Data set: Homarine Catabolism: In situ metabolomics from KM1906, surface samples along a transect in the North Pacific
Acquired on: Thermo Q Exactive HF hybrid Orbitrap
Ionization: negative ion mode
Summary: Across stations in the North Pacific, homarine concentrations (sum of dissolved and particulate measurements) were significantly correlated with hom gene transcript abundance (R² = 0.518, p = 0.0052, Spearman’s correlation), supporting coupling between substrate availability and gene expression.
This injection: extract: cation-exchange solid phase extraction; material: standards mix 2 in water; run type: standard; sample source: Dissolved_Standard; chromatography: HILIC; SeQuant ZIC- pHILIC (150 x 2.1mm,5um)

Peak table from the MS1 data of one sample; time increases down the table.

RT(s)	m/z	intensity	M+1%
626	105.045	1.5e5	-
626	134.035	1.5e5	-
626	121.051	1.3e5	-
626	122.035	1.1e5	-
626	81.045	1.1e5	-
626	177.077	8.0e4	-
626	298.914	5.8e4	-
626	167.057	5.5e4	-
627	132.056	4.2e5	-
627	91.029	3.4e5	-
627	145.051	3.0e5	-
627	92.049	2.5e5	-
627	228.932	1.8e5	-
627	118.040	1.7e5	-
627	130.040	1.6e5	-
627	188.939	1.5e5	-
627	136.051	1.5e5	-
627	150.066	1.3e5	-
627	123.055	1.2e5	-
627	107.024	1.1e5	-
627	186.078	9.7e4	-
627	110.035	8.8e4	-
627	162.066	7.1e4	-
627	144.975	7.0e4	-
627	93.008	6.8e4	-
627	137.035	6.4e4	-
627	149.046	5.9e4	-
627	112.998	5.4e4	-
628	459.139	7.7e4	-
628	332.057	7.0e4	-
629	162.959	2.3e5	-
629	686.099	9.4e4	-
629	156.943	7.9e4	-
629	111.019	6.4e4	-
629	93.017	6.2e4	-
630	133.050	1.0e5	-
630	121.040	6.6e4	-
630	118.926	6.5e4	-
630	134.972	6.2e4	-
630	185.082	5.3e4	-
630	80.916	5.2e4	-
631	63.961	6.3e4	-
631	239.140	5.6e4	-
631	203.129	5.6e4	-
632	212.132	1.1e5	-
632	194.939	1.1e5	-
632	177.040	5.8e4	-
633	96.976	3.1e5	-
633	310.902	1.1e5	-
633	201.149	8.4e4	-
633	135.035	6.9e4	-
633	336.327	6.2e4	-
634	273.989	1.3e5	-
634	184.937	1.0e5	-
634	257.026	6.3e4	-
635	129.055	1.4e5	-
635	215.165	8.4e4	-
635	166.957	7.9e4	-
635	112.998	5.8e4	-
635	113.023	5.4e4	-
636	214.832	6.4e4	-
636	233.103	6.1e4	-
637	146.985	8.6e4	-
637	125.060	8.0e4	-
637	100.039	6.7e4	-
637	149.045	5.8e4	-
638	75.008	4.0e5	-
638	100.003	5.3e4	-
639	214.080	4.3e5	-
639	96.976	3.0e5	-
639	169.050	1.2e5	-
639	110.035	1.0e5	-
639	285.244	7.8e4	-
639	122.035	6.5e4	-
640	292.892	8.3e4	-
640	107.043	7.8e4	-
641	578.188	3.3e5	-
641	143.070	2.8e5	-
641	281.964	1.2e5	-
641	113.060	9.4e4	-
641	243.197	8.6e4	-
641	144.110	7.8e4	-
641	151.039	7.6e4	-
642	201.040	9.8e4	-
642	298.029	6.1e4	-
643	128.034	6.5e4	-
644	121.028	4.0e5	-
644	405.961	1.7e5	-
644	212.018	1.3e5	-
644	579.191	8.8e4	-
645	331.025	2.7e5	-
645	372.058	1.2e5	-
645	111.055	6.3e4	-
645	150.066	6.0e4	-
645	376.006	5.7e4	-
646	299.025	1.8e5	-
646	215.992	1.2e5	-
646	231.087	1.2e5	-
646	155.017	1.1e5	-
646	175.097	8.4e4	-
646	353.007	6.2e4	-
646	160.025	5.7e4	-
647	83.024	4.2e5	-
647	175.999	2.9e5	-
647	197.055	2.1e5	-
647	377.002	1.8e5	-
647	309.043	1.6e5	-
647	136.051	1.2e5	-
647	395.013	1.0e5	-
647	65.997	9.7e4	-
647	239.140	9.3e4	-
647	137.035	8.8e4	-
647	227.023	8.6e4	-
647	209.043	7.7e4	-
647	295.264	7.0e4	-
647	350.076	6.6e4	-
647	172.142	5.7e4	-
648	327.983	2.7e5	-
649	155.020	4.1e5	-
649	201.113	8.4e4	-
649	200.173	5.5e4	-
649	96.976	3.1e5	-
649	61.001	2.7e5	-
649	217.033	2.3e5	-
649	194.868	8.1e4	-
649	196.866	6.5e4	-
650	339.904	2.4e5	-
650	186.158	5.5e4	-
651	161.081	6.1e4	-
651	113.023	5.4e4	-
652	79.956	1.7e5	-
653	115.039	2.7e5	-
653	141.000	2.3e5	-
653	116.079	6.2e4	-
654	560.876	1.5e5	-
654	268.104	1.2e5	-
654	238.996	9.4e4	-
654	96.969	7.0e4	-
654	562.874	5.5e4	-
655	206.103	1.3e5	-
655	227.020	1.0e5	-
655	340.050	5.6e4	-
656	108.011	2.1e5	-
656	285.020	6.6e4	-
656	299.259	5.7e4	-
657	116.933	3.2e5	-
657	156.943	7.0e4	-
657	155.017	6.8e4	-
657	298.914	5.5e4	-
659	185.045	3.8e5	-
659	293.176	9.3e4	-
660	141.055	3.3e5	-
660	97.065	2.7e5	-
660	105.045	9.1e4	-
660	181.013	5.8e4	-
662	203.129	6.0e4	-
662	126.904	6.5e4	-
662	395.013	5.5e4	-
663	271.228	8.1e4	-
663	227.057	7.7e4	-
664	202.072	6.5e4	-
664	283.630	5.7e4	-
664	88.003	5.2e4	-
664	147.066	5.2e4	-
665	61.001	2.9e5	-
665	113.060	1.1e5	-
667	212.958	7.1e4	-
668	368.038	1.9e5	-
668	107.043	1.0e5	-
668	203.869	6.8e4	-
668	134.046	6.5e4	-
671	146.985	7.9e4	-
672	181.013	8.5e4	-
672	390.020	7.9e4	-
672	336.899	7.8e4	-
672	141.937	5.9e4	-
672	339.200	6.1e4	-
673	214.080	4.0e5	12
673	208.020	7.7e4	-
673	200.173	6.4e4	-
673	198.954	5.7e4	-
674	215.165	9.1e4	-
674	217.108	8.1e4	-
674	144.975	7.2e4	-
674	74.990	6.5e4	-
675	147.048	1.3e5	-
675	391.125	7.3e4	-
675	72.008	5.9e4	-
676	320.011	1.1e5	-
676	122.034	5.9e4	-
676	245.971	5.9e4	-
677	168.027	2.5e5	-
677	95.975	1.1e5	-
677	273.992	5.4e4	-
678	127.039	5.4e4	-
679	102.055	1.4e5	-
679	541.058	1.1e5	-
679	212.015	8.6e4	-
680	176.064	6.2e4	-
680	112.998	6.0e4	-
680	130.094	5.2e4	-
681	141.000	2.2e5	-
681	249.977	1.4e5	-
682	85.028	2.5e5	-
682	123.055	1.3e5	-
682	133.051	1.1e5	-
682	111.055	9.4e4	-
682	111.019	8.9e4	-
682	201.040	7.5e4	-
682	100.039	7.4e4	-
682	151.039	6.2e4	-
682	137.035	6.0e4	-
682	175.024	5.2e4	-
683	684.085	1.3e5	-
683	399.065	6.3e4	-
683	227.018	9.9e4	-
683	299.259	7.7e4	-
684	229.181	7.2e4	-
684	193.035	5.3e4	-
685	173.045	3.7e5	-
685	247.081	3.3e5	-
685	226.096	9.3e4	-
686	91.029	2.6e5	-
686	121.051	2.2e5	-
686	120.056	2.2e5	-
686	130.040	2.2e5	-
686	92.024	2.1e5	-
686	134.035	2.1e5	-
686	131.034	2.0e5	-
686	105.045	1.8e5	-
686	163.062	1.7e5	-
686	136.051	1.6e5	-
686	118.040	1.6e5	-
686	189.040	1.3e5	-
686	82.040	1.3e5	-
686	147.066	1.0e5	-
686	121.040	1.0e5	-
686	154.061	7.7e4	-
686	199.097	6.5e4	-
686	295.265	6.5e4	-
686	125.035	5.6e4	-
686	185.082	5.4e4	-
687	191.056	3.0e5	-
687	227.020	8.8e4	-
688	287.074	5.4e4	-
689	96.976	3.1e5	-
689	269.064	6.8e4	-
689	155.107	6.4e4	-
689	221.067	6.0e4	-
690	239.140	5.9e4	-
691	138.940	9.7e4	-
691	128.034	6.2e4	-
691	144.975	6.1e4	-
692	350.861	5.9e4	-
693	107.043	7.0e4	-
693	455.098	6.3e4	-
694	173.984	1.2e5	-
694	325.968	9.1e4	-
694	192.911	8.5e4	-
694	166.022	6.0e4	-
694	129.018	2.6e5	-
694	172.007	8.2e4	-
694	79.956	7.9e4	-
694	147.525	6.3e4	-
694	181.014	5.9e4	-
694	193.035	5.2e4	-
695	213.977	1.1e5	-
695	88.047	5.2e4	-
696	227.057	9.0e4	-
696	313.015	6.9e4	-
696	279.949	6.8e4	-
696	137.035	5.7e4	-
696	201.113	5.4e4	-
696	381.912	5.2e4	-
697	99.044	1.1e5	-
697	189.113	7.4e4	-
697	212.958	5.5e4	-
698	127.896	7.4e4	-
698	126.904	6.4e4	-
698	128.034	6.2e4	-
698	145.013	5.6e4	-
699	96.976	3.2e5	-
699	125.899	1.3e5	-
699	217.072	8.0e4	-
699	102.063	5.5e4	-
700	61.001	2.4e5	-
700	212.134	9.1e4	-
700	164.035	7.4e4	-
701	203.869	8.7e4	-
701	389.966	6.0e4	-
702	185.045	2.2e5	-
702	311.989	1.6e5	-
702	155.946	1.2e5	-
702	178.015	9.8e4	-
702	72.008	6.3e4	-
702	243.988	5.9e4	-
702	158.016	5.8e4	-
702	93.017	5.7e4	-
703	257.212	8.4e4	-
703	345.950	7.6e4	-
704	141.055	1.3e5	-
704	113.023	5.4e4	-
705	340.050	2.4e5	34
705	273.883	7.9e4	-
705	147.525	7.7e4	-
706	117.928	2.2e5	-
706	201.149	7.8e4	-
706	205.867	5.7e4	-
707	96.976	3.5e5	-
707	310.902	9.8e4	-
707	227.018	9.2e4	-
707	299.035	8.9e4	-
707	392.865	8.2e4	-
708	188.939	1.6e5	-
708	169.521	8.7e4	-
708	283.980	8.7e4	-
708	90.009	8.4e4	-
708	93.008	7.9e4	-
708	296.957	7.3e4	-
708	557.080	6.5e4	-
708	193.035	5.4e4	-
708	130.094	5.2e4	-
709	97.065	1.1e5	-
709	285.244	7.5e4	-
710	83.024	4.2e5	-
710	65.013	1.6e5	-
710	148.051	1.5e5	-
710	134.035	1.3e5	-
710	186.078	9.3e4	-
710	95.024	9.2e4	-
710	150.066	9.0e4	-
710	107.024	8.4e4	-
710	177.077	7.9e4	-
710	65.997	6.9e4	-
710	174.961	6.2e4	-
710	91.029	2.8e5	-
710	61.115	1.8e5	-
710	82.040	1.3e5	-
710	138.066	6.3e4	-
710	185.082	5.3e4	-
712	110.984	3.7e5	-
712	141.000	1.7e5	-
712	228.932	1.7e5	-
712	118.926	8.5e4	-
712	315.808	6.8e4	-
712	299.260	6.1e4	-
712	132.056	2.9e5	-
712	224.930	1.3e5	-
712	212.134	9.1e4	-
712	203.869	6.0e4	-
712	113.023	5.7e4	-
713	290.903	1.0e5	-
713	345.868	7.1e4	-
713	233.924	6.5e4	-
713	330.895	6.5e4	-
713	135.035	5.5e4	-
714	184.937	3.9e5	-
714	232.924	3.6e5	-
714	122.967	2.1e5	-
714	267.048	1.6e5	-
714	313.931	1.3e5	-
714	156.943	8.4e4	-
714	125.035	6.5e4	-
714	181.014	5.4e4	-
715	61.001	1.9e5	-
715	226.875	1.1e5	-
715	166.957	9.2e4	-
715	146.985	9.0e4	-
715	292.891	8.5e4	-
715	212.958	5.9e4	-
715	155.107	5.5e4	-
715	396.867	5.4e4	-
716	201.113	5.6e4	-
718	196.903	7.3e4	-
718	219.088	5.7e4	-
719	560.876	1.4e5	-
719	227.017	5.7e4	-
719	233.067	5.2e4	-
721	148.051	1.6e5	-
721	65.013	1.1e5	-
721	107.043	9.8e4	-
721	95.024	8.3e4	-
721	146.024	8.2e4	-
721	127.039	5.8e4	-
722	298.914	6.4e4	-
722	111.019	5.6e4	-
723	266.940	1.2e5	-
723	343.873	8.0e4	-
724	129.018	3.7e5	-
724	143.034	2.3e5	-
725	116.933	3.8e5	-
725	560.069	1.4e5	-
725	513.123	6.9e4	-
725	144.975	6.2e4	-
725	182.009	5.8e4	-
725	119.034	5.5e4	-
725	141.000	2.2e5	-
725	248.984	1.5e5	-
725	198.954	9.3e4	-
725	343.021	8.9e4	-
